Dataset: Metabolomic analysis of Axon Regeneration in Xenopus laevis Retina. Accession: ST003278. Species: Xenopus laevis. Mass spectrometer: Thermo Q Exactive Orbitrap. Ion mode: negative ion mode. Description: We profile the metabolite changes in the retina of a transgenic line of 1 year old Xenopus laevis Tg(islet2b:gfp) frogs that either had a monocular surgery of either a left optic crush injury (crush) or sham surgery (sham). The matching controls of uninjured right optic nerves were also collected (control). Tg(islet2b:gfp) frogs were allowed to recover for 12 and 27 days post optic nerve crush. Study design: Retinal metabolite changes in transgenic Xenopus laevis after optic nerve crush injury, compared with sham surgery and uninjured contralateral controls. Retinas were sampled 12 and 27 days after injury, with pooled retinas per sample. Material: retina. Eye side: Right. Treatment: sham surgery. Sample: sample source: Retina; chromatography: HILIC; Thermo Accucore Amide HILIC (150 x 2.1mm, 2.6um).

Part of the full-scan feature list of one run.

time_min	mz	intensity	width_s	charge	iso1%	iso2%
4.76	256.0495	3.9e5	7	-	-	-
4.78	91.0024	6.7e8	10	1	0	-
4.78	80.9736	1.5e7	13	-	-	-
4.78	89.0232	1.1e6	7	-	-	-
4.78	117.0182	4.0e5	48	-	-	-
4.78	87.0075	3.6e5	72	-	-	-
4.79	103.0137	4.3e5	16	-	-	-
4.81	144.9225	4.1e6	4	-	-	-
4.81	136.8910	1.7e6	6	-	-	-
4.81	162.8382	1.5e6	9	-	-	-
4.81	75.0075	8.7e5	63	-	-	-
4.81	91.0257	7.7e5	5	-	-	-
4.81	90.9930	7.3e5	4	-	-	-
4.81	91.0111	7.0e5	18	-	-	-
4.81	132.8991	3.6e5	4	-	-	-
4.83	199.8045	1.5e7	15	-	-	-
4.83	93.0067	6.3e6	6	-	-	-
4.83	135.8938	9.1e5	4	-	-	-
4.83	179.8917	6.8e5	22	-	-	-
4.84	80.9736	1.2e7	16	-	-	-
4.84	153.8677	2.1e6	23	-	-	-
4.84	155.8648	1.3e6	9	-	-	-
4.84	90.9936	9.1e5	9	-	-	-
4.84	132.9224	8.6e5	7	-	-	-
4.84	91.0106	4.7e5	7	-	-	-
4.86	116.9274	1.5e6	8	-	-	-
4.86	137.0082	1.4e6	42	-	-	-
4.86	160.8415	8.7e5	5	-	-	-
4.86	90.9977	5.1e5	7	-	-	-
4.86	90.9986	4.3e5	5	-	-	-
4.86	90.9960	3.3e5	27	-	-	-
4.88	105.0181	6.5e6	45	-	-	-
4.88	89.0232	1.4e6	12	-	-	-
4.88	90.9939	9.5e5	4	-	-	-
4.88	135.0748	9.5e5	18	-	-	-
4.88	91.0117	7.7e5	4	-	-	-
4.88	90.9866	4.1e5	7	-	-	-
4.91	116.9274	2.0e6	6	-	-	-
4.91	132.8992	5.6e5	6	-	-	-
4.91	186.1031	5.0e5	4	-	-	-
4.93	91.0023	5.6e8	4	1	0	-
4.93	137.8909	4.7e5	9	-	-	-
4.93	82.9529	4.2e5	17	-	-	-
4.95	91.0024	6.3e8	14	-	-	-
4.95	115.9196	2.2e6	13	-	-	-
4.95	129.0547	4.5e5	21	-	-	-
5.02	91.0024	5.3e8	9	1	0	-
5.02	135.8938	1.5e6	13	-	-	-
5.02	186.1031	4.5e5	6	-	-	-
5.05	132.8991	8.2e5	6	-	-	-
5.05	162.8381	6.8e5	3	-	-	-
5.07	136.8907	6.1e6	12	-	-	-
5.07	219.8551	8.8e5	9	-	-	-
5.07	221.8521	7.9e5	6	-	-	-
5.09	80.9736	9.1e6	5	-	-	-
5.09	91.0066	4.8e5	19	-	-	-
5.09	91.0119	4.7e5	4	-	-	-
5.11	134.8936	1.8e7	16	-	-	-
5.11	199.8045	1.7e7	6	-	-	-
5.11	144.9225	8.9e6	16	-	-	-
5.11	201.8016	3.8e6	15	-	-	-
5.11	115.9196	3.3e6	12	-	-	-
5.11	116.9274	2.3e6	16	-	-	-
5.11	135.8938	2.1e6	7	-	-	-
5.11	193.8151	1.9e6	7	-	-	-
5.11	132.9224	1.1e6	17	-	-	-
5.11	145.9227	1.1e6	9	-	-	-
5.11	160.8411	7.8e5	6	-	-	-
5.11	137.8909	7.3e5	10	-	-	-
5.11	189.9206	6.7e5	14	-	-	-
5.11	196.8109	6.2e5	8	-	-	-
5.11	307.9902	5.3e5	16	1	14	27
5.11	84.0078	4.7e5	9	-	-	-
5.11	91.0257	4.4e5	6	-	-	-
5.11	142.9280	4.2e5	13	-	-	-
5.11	91.0109	4.1e5	9	-	-	-
5.11	116.9197	3.4e5	21	-	-	-
5.12	92.0058	1.0e7	3	1	1	-
5.12	218.0932	3.8e6	22	-	-	-
5.12	186.1031	6.4e5	8	-	-	-
5.12	200.1189	5.6e5	8	-	-	-
5.12	99.9246	4.0e5	14	-	-	-
5.12	169.8628	3.2e5	23	-	-	-
5.14	91.0024	4.7e8	8	1	0	-
5.16	80.9736	8.3e6	5	-	-	-
5.18	144.9225	9.5e6	3	1	1	-
5.18	102.9556	3.4e5	24	-	-	-
5.21	91.0024	2.9e8	6	-	-	-
5.23	128.9585	1.4e6	3	-	-	-
5.25	205.8393	2.6e6	5	1	3	91
5.25	189.9310	1.5e6	3	-	-	-
5.25	235.9261	8.0e5	6	-	-	-
5.25	209.8334	7.9e5	5	-	-	-
5.25	90.9939	4.9e5	5	-	-	-
5.25	91.0259	4.7e5	5	-	-	-
5.25	90.9973	4.6e5	4	-	-	-
5.25	249.9419	3.7e5	8	-	-	-
5.26	80.9736	9.3e6	9	-	-	-
5.26	134.8639	3.4e6	4	-	-	-
5.26	82.9707	3.2e6	12	1	1	-
5.26	134.8650	2.2e6	4	-	-	-
5.26	219.8551	6.0e5	4	-	-	-
5.26	221.8522	5.8e5	4	-	-	-
5.28	162.8383	8.3e6	10	-	-	-
5.28	189.9310	1.5e6	6	-	-	-
5.30	91.0024	4.4e8	7	-	-	-
5.30	132.8669	6.3e6	6	-	-	-
5.30	128.9585	3.9e6	5	-	-	-
5.30	138.8592	3.6e5	10	-	-	-
5.32	189.8575	2.1e6	5	-	-	-
5.33	135.0748	5.9e5	8	-	-	-
5.35	91.0024	4.1e8	5	-	-	-
5.35	128.9585	4.4e6	6	-	-	-
5.37	82.9707	3.1e6	9	-	-	-
5.37	75.0075	5.2e5	16	-	-	-
5.39	80.9736	9.1e6	4	-	-	-
5.39	190.9279	6.4e6	5	1	3	6
5.39	189.8576	4.0e6	3	1	3	-
5.39	189.9310	2.5e6	4	1	3	8
5.39	146.9377	1.3e6	5	-	-	-
5.39	214.8797	1.1e6	4	-	-	-
5.39	204.9437	7.8e5	6	-	-	-
5.39	145.9408	4.2e5	13	-	-	-
5.39	188.9326	3.9e5	5	-	-	-
5.39	91.0056	3.6e5	13	-	-	-
5.40	172.0873	3.7e7	6	1	11	1
5.40	160.8413	1.6e7	6	1	3	95
5.40	132.8669	1.3e7	5	-	-	-
5.40	112.9845	1.0e7	13	-	-	-
5.40	187.8605	6.9e6	4	-	-	-
5.40	134.8639	6.9e6	5	-	-	-
5.40	164.8354	5.0e6	5	-	-	-
5.40	218.0933	4.3e6	6	1	11	-
5.40	134.8650	3.8e6	9	-	-	-
5.40	136.8621	3.5e6	5	-	-	-
5.40	235.0836	2.5e6	4	1	9	-
5.40	170.8702	1.5e6	6	-	-	-
5.40	286.0813	1.2e6	4	1	13	-
5.40	136.8610	1.1e6	5	-	-	-
5.40	180.8990	1.0e6	5	-	-	-
5.40	158.8459	1.0e6	6	-	-	-
5.40	172.8672	9.4e5	6	-	-	-
5.40	162.9816	8.9e5	5	-	-	-
5.40	210.0614	8.4e5	5	-	-	-
5.40	123.9010	7.3e5	5	-	-	-
5.40	155.8733	6.4e5	5	-	-	-
5.40	166.8325	5.0e5	5	-	-	-
5.40	524.2788	4.7e5	5	1	29	-
5.40	158.9903	4.3e5	17	-	-	-
5.40	185.8651	4.2e5	5	-	-	-
5.40	84.0078	3.9e5	6	-	-	-
5.40	174.9554	3.8e5	15	-	-	-
5.40	107.9927	3.8e5	6	-	-	-
5.40	82.9529	3.7e5	5	-	-	-
5.42	91.0024	5.3e8	8	1	2	-
5.42	105.0182	5.0e6	9	-	-	-
5.42	129.0547	3.7e5	10	-	-	-
5.44	135.0749	5.4e5	13	-	-	-
5.44	130.9566	5.3e5	8	-	-	-
5.46	80.9736	6.4e6	4	-	-	-
5.46	91.0112	4.4e5	14	-	-	-
5.49	80.9736	5.1e6	5	-	-	-
5.51	91.0024	3.6e8	6	-	-	-
5.51	128.9585	8.3e6	7	-	-	-
5.54	91.0024	2.2e8	5	-	-	-
5.56	144.9227	8.5e6	4	-	-	-
5.56	173.0909	5.9e6	4	-	-	-
5.56	89.0233	3.1e6	6	1	4	6
5.56	99.9248	3.0e6	4	-	-	-
5.56	208.0647	3.0e6	4	1	10	31
5.56	115.9198	2.7e6	4	-	-	-
5.56	243.9685	2.5e6	4	-	-	-
5.56	118.9298	2.2e6	7	-	-	-
5.56	116.9276	2.1e6	4	-	-	-
5.56	186.1034	1.2e6	4	1	11	-
5.56	130.9568	1.2e6	7	-	-	-
5.56	225.0616	1.2e6	6	1	7	-
5.56	131.9148	1.1e6	4	-	-	-
5.56	136.8910	1.1e6	4	-	-	-
5.56	214.1350	1.1e6	4	1	14	-
5.56	200.1192	1.0e6	4	1	12	-
5.56	132.9227	8.9e5	4	-	-	-
5.56	145.9229	8.6e5	4	-	-	-
5.56	179.0556	7.1e5	5	-	-	-
5.56	120.9268	7.0e5	9	-	-	-
5.56	171.9466	6.6e5	3	-	-	-
5.56	189.9208	6.1e5	4	-	-	-
5.56	215.0326	5.8e5	8	-	-	-
5.56	286.0816	5.1e5	4	-	-	-
5.56	142.9283	4.3e5	4	-	-	-
5.56	212.9208	4.1e5	8	-	-	-
5.56	145.9306	4.1e5	4	-	-	-
5.56	135.8940	3.7e5	4	-	-	-
5.56	100.9249	3.7e5	4	-	-	-
5.56	129.9620	3.6e5	12	-	-	-
5.56	129.0548	3.5e5	4	-	-	-
5.56	172.0917	3.4e5	5	-	-	-
5.56	110.8979	3.3e5	9	-	-	-
5.60	91.0024	5.2e7	4	-	-	-
5.61	89.0232	4.6e5	7	-	-	-
5.63	91.0024	7.6e7	4	-	-	-
5.63	128.9586	3.0e6	9	-	-	-
5.68	91.0024	6.5e7	4	1	1	-
5.73	91.0024	8.9e7	3	1	0	-
5.73	172.0872	1.6e7	3	1	15	1
5.73	112.9845	6.8e6	3	1	4	1
5.73	218.0934	1.9e6	6	1	11	-
5.73	92.0058	1.9e6	6	-	-	-
5.73	134.8938	1.4e6	5	-	-	-
5.73	80.9737	1.2e6	6	-	-	-
5.73	136.8908	4.6e5	4	-	-	-
5.75	112.9846	1.3e7	5	1	2	1
5.75	243.9683	4.6e6	4	1	6	2
5.75	144.9226	4.4e6	6	1	1	3
5.75	124.0065	2.2e6	4	1	3	4
5.75	225.0616	2.1e6	4	1	8	1
5.75	115.9197	1.6e6	4	-	-	-
5.75	89.0233	1.3e6	5	1	3	9
5.75	131.9148	1.1e6	4	-	-	-
5.75	116.9275	1.1e6	4	-	-	-
5.75	208.0645	1.0e6	5	1	9	33
5.75	215.0327	8.9e5	4	1	5	31
5.75	99.9247	8.9e5	4	-	-	-
5.75	180.9726	8.1e5	5	1	2	-
5.75	132.9226	7.6e5	4	-	-	-
5.75	179.0556	7.1e5	4	1	7	-
5.75	145.9228	5.2e5	5	1	9	-
5.75	186.1033	5.1e5	4	1	13	-
5.75	244.9685	5.1e5	4	1	18	-
5.75	231.0818	5.0e5	4	-	-	-
5.75	118.9298	4.5e5	4	-	-	-
5.75	157.0112	4.4e5	4	-	-	-
5.75	102.9557	4.4e5	4	-	-	-
5.75	214.1349	4.3e5	4	1	15	-
5.75	196.9467	4.3e5	4	1	3	7
5.75	200.1191	4.1e5	4	1	13	-
5.79	89.0233	7.9e5	5	1	5	15
5.80	112.9846	2.1e6	4	-	-	-
5.87	91.0024	1.5e7	3	1	0	-
5.91	112.9845	1.1e6	4	-	-	-
5.94	89.0232	4.1e5	5	1	2	4
5.96	112.9845	2.0e6	5	-	-	-
5.96	173.0907	3.4e5	7	-	-	-
5.98	91.0024	5.5e6	3	1	0	-
5.98	132.8669	9.8e5	4	-	-	-
5.98	134.8640	5.1e5	3	-	-	-
5.98	208.0644	5.1e5	5	1	10	31
6.01	91.0024	2.0e6	5	-	-	-
6.08	243.9680	6.7e5	4	1	6	3
6.10	91.0024	8.3e5	10	-	-	-
6.12	132.8668	5.9e5	3	-	-	-
6.15	132.8668	4.3e5	4	-	-	-
6.29	132.8668	1.5e6	4	-	-	-
6.29	134.8641	8.5e5	5	-	-	-
6.29	162.8383	4.2e5	4	1	2	31
6.31	136.8620	3.6e5	6	-	-	-
6.33	132.8668	1.0e6	4	-	-	-
6.33	91.0024	5.9e5	5	1	2	-
6.38	112.9845	3.3e5	9	-	-	-
6.43	172.0873	8.6e5	13	-	-	-
6.43	112.9845	5.5e5	5	1	2	1
6.43	91.0024	5.2e5	8	-	-	-
7.15	91.0024	5.0e5	4	1	2	1
7.58	112.9845	3.4e5	6	1	3	1
7.69	91.0024	3.5e5	4	1	3	-
7.71	91.0024	5.7e5	8	1	2	-
8.11	91.0024	4.8e5	5	-	-	-
8.26	91.0024	4.2e5	4	-	-	-
8.82	91.0024	4.0e5	4	-	-	-
9.70	91.0024	6.5e5	12	1	2	1
9.73	91.0024	4.3e5	7	1	3	1
10.13	91.0024	5.1e5	5	1	2	-
10.29	91.0024	3.6e5	3	1	4	-
10.36	91.0024	5.4e5	8	1	3	-
11.67	162.8383	7.6e5	3	-	-	-
11.72	160.8413	8.8e5	4	-	-	-
11.72	162.8383	8.6e5	4	1	2	31
11.98	162.8383	1.2e6	5	1	3	32
11.98	197.8075	4.0e5	4	1	3	48
12.02	160.8413	8.8e5	6	1	4	-
12.12	91.0024	6.4e5	6	-	-	-
12.19	91.0025	1.2e6	8	1	2	1
12.24	162.8383	7.3e5	4	-	-	-
12.30	160.8412	1.0e6	4	1	2	-
12.30	91.0024	3.7e5	4	-	-	-
12.38	91.0024	1.6e6	4	1	0	1
12.38	162.8383	5.1e5	6	-	-	-
12.43	91.0025	8.3e5	9	-	-	-
12.45	160.8413	3.8e5	4	-	-	-
12.56	91.0024	7.1e5	4	-	-	-
12.56	160.8413	3.5e5	5	-	-	-
12.57	162.8383	3.5e5	4	-	-	-
12.71	162.8383	6.8e5	5	1	2	32
12.78	91.0024	1.1e6	3	-	-	-
12.82	91.0024	7.2e5	4	1	3	1
12.84	91.0024	1.1e6	5	1	2	1
12.84	162.8383	4.5e5	7	-	-	-
12.85	195.8104	3.8e5	7	1	2	-
12.87	197.8075	5.1e5	7	-	-	-
12.91	160.8413	9.4e5	3	1	3	59
12.98	160.8412	9.8e5	4	1	3	1
12.99	160.8413	6.7e5	5	-	-	-
13.19	160.8412	5.4e5	6	1	3	96
13.27	160.8413	3.3e5	4	1	3	91
13.34	160.8413	4.4e5	4	1	3	96
13.45	160.8414	9.0e5	5	-	-	-
13.45	172.0873	4.7e5	5	1	10	1
13.46	91.0024	2.7e6	4	1	0	1
13.46	160.8413	1.5e6	4	1	3	93
13.46	197.8075	1.3e6	5	1	2	51
13.46	195.8104	9.9e5	5	1	2	-
13.46	164.8354	4.3e5	5	1	2	10
13.46	187.8605	3.6e5	5	1	3	64
13.46	112.9845	3.6e5	5	1	1	1
13.62	160.8413	7.1e5	6	-	-	-
13.62	162.8383	6.8e5	6	-	-	-
13.67	162.8383	4.9e5	3	-	-	-
13.76	160.8413	4.8e5	3	-	-	-
13.81	91.0024	8.8e5	5	1	4	2
13.85	162.8383	3.6e5	5	1	4	53
13.87	197.8074	8.1e5	8	-	-	-
13.87	195.8104	5.8e5	9	1	3	1
13.87	199.8045	3.7e5	9	1	2	22
13.87	172.0873	3.6e5	6	1	10	1
13.88	160.8413	5.9e5	7	-	-	-
13.88	162.8383	5.9e5	5	1	3	32
14.18	160.8413	3.3e5	4	-	-	-
14.25	160.8413	3.3e5	4	-	-	-
14.39	162.8383	4.9e5	7	-	-	-
14.39	91.0025	4.0e5	4	-	-	-
14.44	91.0025	1.5e6	8	1	2	1
14.48	160.8413	5.1e5	8	-	-	-
14.49	197.8074	1.7e6	8	1	2	45
14.49	195.8104	1.3e6	8	1	3	1
14.49	172.0873	5.6e5	7	1	10	-
14.74	91.0024	4.8e5	3	1	7	2
14.77	91.0024	1.6e6	7	1	2	1
14.83	91.0025	4.0e5	5	-	-	-
